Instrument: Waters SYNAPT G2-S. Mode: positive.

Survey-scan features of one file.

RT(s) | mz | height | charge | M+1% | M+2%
477 | 149.026 | 2.8e2 | - | - | -
477 | 538.154 | 2.2e2 | - | - | -
478 | 186.103 | 3.2e2 | - | - | -
480 | 399.248 | 3.2e2 | - | - | -
482 | 363.366 | 2.8e2 | - | - | -
482 | 418.237 | 2.5e2 | - | - | -
482 | 139.121 | 2.3e2 | - | - | -
483 | 537.159 | 2.7e2 | - | - | -
483 | 230.136 | 2.2e2 | - | - | -
484 | 401.205 | 3.1e2 | - | - | -
486 | 472.441 | 3.0e2 | - | - | -
486 | 739.614 | 2.9e2 | - | - | -
486 | 363.156 | 2.5e2 | - | - | -
487 | 170.125 | 4.4e2 | - | - | -
487 | 402.401 | 4.3e2 | - | - | -
487 | 258.276 | 3.6e2 | - | - | -
487 | 799.240 | 3.3e2 | - | - | -
487 | 744.546 | 2.7e2 | - | - | -
487 | 482.398 | 2.5e2 | - | - | -
487 | 272.087 | 2.4e2 | - | - | -
487 | 419.117 | 2.4e2 | - | - | -
487 | 308.179 | 2.4e2 | - | - | -
487 | 440.169 | 2.3e2 | - | - | -
487 | 705.120 | 2.3e2 | - | - | -
488 | 185.078 | 4.3e2 | - | - | -
488 | 460.470 | 3.8e2 | - | - | -
488 | 644.481 | 3.1e2 | - | - | -
488 | 643.255 | 2.6e2 | - | - | -
488 | 332.947 | 2.4e2 | - | - | -
488 | 253.113 | 2.4e2 | - | - | -
488 | 300.211 | 2.3e2 | - | - | -
489 | 331.055 | 5.5e2 | - | - | -
489 | 837.220 | 4.5e2 | 1 | 32 | -
489 | 432.171 | 4.0e2 | - | - | -
489 | 127.072 | 3.8e2 | - | - | -
489 | 556.432 | 3.5e2 | - | - | -
489 | 570.584 | 3.3e2 | - | - | -
489 | 155.067 | 3.2e2 | - | - | -
489 | 261.074 | 3.1e2 | - | - | -
489 | 322.162 | 2.7e2 | - | - | -
489 | 366.403 | 2.6e2 | - | - | -
489 | 318.070 | 2.4e2 | - | - | -
489 | 729.280 | 2.4e2 | - | - | -
489 | 559.232 | 2.3e2 | - | - | -
489 | 500.473 | 2.3e2 | - | - | -
489 | 429.230 | 2.3e2 | - | - | -
489 | 294.068 | 2.3e2 | - | - | -
490 | 312.151 | 5.3e2 | - | - | -
490 | 682.568 | 5.1e2 | - | - | -
490 | 334.131 | 4.4e2 | - | - | -
490 | 330.092 | 4.4e2 | - | - | -
490 | 278.096 | 4.3e2 | - | - | -
490 | 387.117 | 3.2e2 | - | - | -
490 | 422.464 | 3.2e2 | - | - | -
490 | 186.103 | 3.1e2 | - | - | -
490 | 537.154 | 3.0e2 | - | - | -
490 | 786.603 | 2.9e2 | - | - | -
490 | 286.305 | 2.9e2 | - | - | -
490 | 258.074 | 2.8e2 | - | - | -
490 | 295.169 | 2.7e2 | - | - | -
490 | 361.137 | 2.7e2 | - | - | -
490 | 365.101 | 2.6e2 | - | - | -
490 | 403.142 | 2.5e2 | - | - | -
490 | 337.135 | 2.5e2 | - | - | -
490 | 353.209 | 2.4e2 | - | - | -
490 | 328.352 | 2.3e2 | - | - | -
491 | 332.351 | 4.8e2 | - | - | -
491 | 799.230 | 4.0e2 | - | - | -
491 | 324.178 | 3.8e2 | - | - | -
491 | 517.162 | 3.7e2 | - | - | -
491 | 422.187 | 3.7e2 | - | - | -
491 | 431.156 | 3.4e2 | - | - | -
491 | 800.572 | 2.9e2 | - | - | -
491 | 544.163 | 2.8e2 | - | - | -
491 | 160.898 | 2.7e2 | - | - | -
491 | 377.091 | 2.6e2 | - | - | -
491 | 319.127 | 2.5e2 | - | - | -
491 | 573.186 | 2.3e2 | - | - | -
492 | 224.092 | 5.1e2 | - | - | -
492 | 376.094 | 4.4e2 | - | - | -
492 | 792.656 | 4.3e2 | - | - | -
492 | 801.232 | 3.8e2 | - | - | -
492 | 778.642 | 3.4e2 | - | - | -
492 | 374.336 | 2.5e2 | - | - | -
493 | 305.039 | 4.9e2 | - | - | -
493 | 487.146 | 3.9e2 | - | - | -
493 | 132.100 | 3.7e2 | - | - | -
493 | 530.519 | 3.4e2 | - | - | -
493 | 550.624 | 3.0e2 | - | - | -
493 | 230.091 | 2.5e2 | - | - | -
493 | 693.599 | 2.4e2 | - | - | -
493 | 261.071 | 2.4e2 | - | - | -
493 | 289.084 | 2.4e2 | - | - | -
493 | 659.221 | 2.3e2 | - | - | -
494 | 688.193 | 4.4e2 | - | - | -
494 | 512.405 | 4.0e2 | - | - | -
494 | 266.115 | 4.0e2 | - | - | -
494 | 393.242 | 3.8e2 | - | - | -
494 | 300.106 | 3.3e2 | - | - | -
494 | 487.151 | 2.9e2 | - | - | -
494 | 474.458 | 2.4e2 | - | - | -
494 | 361.116 | 2.4e2 | - | - | -
494 | 766.631 | 2.3e2 | - | - | -
494 | 350.192 | 2.2e2 | - | - | -
495 | 171.146 | 4.9e2 | - | - | -
495 | 360.119 | 4.4e2 | - | - | -
495 | 457.152 | 3.5e2 | - | - | -
495 | 836.207 | 3.3e2 | - | - | -
495 | 368.418 | 3.1e2 | - | - | -
495 | 303.060 | 3.0e2 | - | - | -
495 | 340.369 | 2.9e2 | - | - | -
495 | 466.223 | 2.7e2 | - | - | -
495 | 793.658 | 2.6e2 | - | - | -
495 | 276.102 | 2.4e2 | - | - | -
496 | 473.126 | 4.5e2 | - | - | -
496 | 373.136 | 3.8e2 | - | - | -
496 | 471.176 | 3.8e2 | - | - | -
496 | 799.233 | 3.7e2 | - | - | -
496 | 526.419 | 3.5e2 | - | - | -
496 | 723.648 | 3.0e2 | - | - | -
496 | 213.069 | 2.7e2 | - | - | -
496 | 479.208 | 2.7e2 | - | - | -
496 | 186.071 | 2.6e2 | - | - | -
496 | 781.135 | 2.6e2 | - | - | -
496 | 180.097 | 2.5e2 | - | - | -
497 | 454.151 | 3.3e2 | - | - | -
497 | 470.129 | 3.2e2 | - | - | -
497 | 413.260 | 2.7e2 | - | - | -
497 | 272.090 | 2.7e2 | - | - | -
497 | 395.187 | 2.5e2 | - | - | -
497 | 630.273 | 2.4e2 | - | - | -
497 | 488.501 | 2.3e2 | - | - | -
498 | 304.057 | 5.0e2 | - | - | -
498 | 501.189 | 3.1e2 | - | - | -
498 | 268.099 | 2.6e2 | - | - | -
498 | 488.196 | 2.5e2 | - | - | -
499 | 707.581 | 3.8e2 | - | - | -
499 | 401.121 | 3.7e2 | - | - | -
499 | 282.088 | 3.0e2 | - | - | -
499 | 354.278 | 2.8e2 | - | - | -
499 | 577.243 | 2.8e2 | - | - | -
499 | 474.454 | 2.6e2 | - | - | -
499 | 468.381 | 2.4e2 | - | - | -
500 | 414.162 | 4.9e2 | - | - | -
500 | 287.087 | 4.8e2 | - | - | -
500 | 346.067 | 4.7e2 | - | - | -
500 | 324.139 | 4.0e2 | - | - | -
500 | 133.061 | 3.6e2 | - | - | -
500 | 600.455 | 3.3e2 | - | - | -
500 | 814.594 | 3.1e2 | 1 | 63 | -
500 | 614.474 | 3.1e2 | - | - | -
500 | 338.156 | 2.9e2 | - | - | -
500 | 724.325 | 2.5e2 | - | - | -
500 | 800.227 | 2.5e2 | - | - | -
500 | 166.104 | 2.3e2 | - | - | -
502 | 344.106 | 3.1e2 | - | - | -
503 | 538.154 | 2.6e2 | - | - | -
503 | 393.237 | 2.6e2 | - | - | -
504 | 526.425 | 2.7e2 | - | - | -
505 | 240.228 | 2.4e2 | - | - | -
506 | 269.299 | 4.2e2 | - | - | -
506 | 356.065 | 2.9e2 | - | - | -
506 | 415.029 | 2.8e2 | - | - | -
507 | 304.059 | 2.7e2 | - | - | -
508 | 350.108 | 3.0e2 | - | - | -
509 | 667.576 | 2.8e2 | - | - | -
510 | 763.206 | 4.0e2 | - | - | -
510 | 300.212 | 2.2e2 | - | - | -
511 | 402.399 | 2.9e2 | - | - | -
512 | 181.167 | 3.0e2 | - | - | -
514 | 537.156 | 4.1e2 | - | - | -
514 | 556.432 | 3.0e2 | - | - | -
515 | 376.354 | 3.1e2 | - | - | -
515 | 666.565 | 2.6e2 | - | - | -
515 | 300.112 | 2.5e2 | - | - | -
515 | 643.247 | 2.3e2 | - | - | -
515 | 127.074 | 2.3e2 | - | - | -
516 | 363.367 | 2.4e2 | - | - | -
516 | 316.083 | 2.3e2 | - | - | -
518 | 401.207 | 2.7e2 | - | - | -
518 | 387.120 | 2.4e2 | - | - | -
518 | 199.177 | 2.3e2 | - | - | -
519 | 401.129 | 3.1e2 | - | - | -
519 | 600.465 | 2.8e2 | - | - | -
519 | 474.456 | 2.4e2 | - | - | -
519 | 701.305 | 2.3e2 | - | - | -
520 | 295.122 | 3.4e2 | - | - | -
520 | 295.171 | 2.4e2 | - | - | -
521 | 536.159 | 3.8e2 | - | - | -
521 | 815.593 | 2.4e2 | - | - | -
522 | 414.162 | 2.8e2 | - | - | -
522 | 144.099 | 2.6e2 | - | - | -
523 | 312.357 | 2.7e2 | - | - | -
523 | 272.090 | 2.6e2 | - | - | -
526 | 305.037 | 3.4e2 | - | - | -
526 | 570.588 | 2.6e2 | - | - | -
527 | 230.242 | 4.2e2 | - | - | -
527 | 415.030 | 2.7e2 | - | - | -
527 | 318.072 | 2.3e2 | - | - | -
528 | 418.235 | 2.7e2 | - | - | -
